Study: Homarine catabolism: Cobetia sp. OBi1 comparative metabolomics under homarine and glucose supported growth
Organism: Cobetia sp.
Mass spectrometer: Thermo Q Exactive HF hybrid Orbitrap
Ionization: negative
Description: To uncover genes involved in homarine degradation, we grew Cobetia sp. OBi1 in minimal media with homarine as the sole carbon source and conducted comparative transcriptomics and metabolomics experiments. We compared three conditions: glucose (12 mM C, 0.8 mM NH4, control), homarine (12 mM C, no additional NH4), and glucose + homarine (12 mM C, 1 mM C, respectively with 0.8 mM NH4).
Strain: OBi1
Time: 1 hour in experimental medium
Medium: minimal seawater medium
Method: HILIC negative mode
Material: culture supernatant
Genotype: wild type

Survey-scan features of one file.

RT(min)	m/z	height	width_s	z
7.65	312.173	7.8e4	13	-
7.66	174.954	2.2e5	43	-
7.66	139.982	2.1e5	14	-
7.66	389.930	1.5e5	12	-
7.66	311.953	1.1e5	19	-
7.66	172.007	7.4e4	16	-
7.66	146.097	5.9e4	6	-
7.68	173.957	3.4e5	50	-
7.68	200.997	7.9e4	24	-
7.68	240.091	7.4e4	14	-
7.68	221.155	5.1e4	8	-
7.69	121.051	2.4e5	6	-
7.69	143.034	8.6e4	21	-
7.69	90.970	6.8e4	8	-
7.71	118.040	2.8e5	6	-
7.71	96.056	1.0e5	18	-
7.71	61.017	1.0e5	14	-
7.71	169.098	8.0e4	38	-
7.75	475.191	1.5e5	32	-
7.75	138.940	1.5e5	21	-
7.77	136.948	1.7e5	29	-
7.77	423.038	7.9e4	7	-
7.77	268.902	6.3e4	7	-
7.79	139.937	3.2e5	48	-
7.79	105.018	1.1e5	12	-
7.79	459.109	7.9e4	5	-
7.79	63.991	5.6e4	9	-
7.80	448.181	1.1e5	13	-
7.80	119.024	5.3e4	7	-
7.80	123.944	5.2e4	10	-
7.82	406.903	7.3e4	7	-
7.83	239.095	9.8e4	73	-
7.85	65.013	4.5e5	6	-
7.85	145.051	4.3e5	6	-
7.85	81.045	3.6e5	20	-
7.85	92.024	3.5e5	5	-
7.85	121.051	2.4e5	12	-
7.85	138.067	2.3e5	5	-
7.85	147.067	1.9e5	7	-
7.85	125.035	1.7e5	18	-
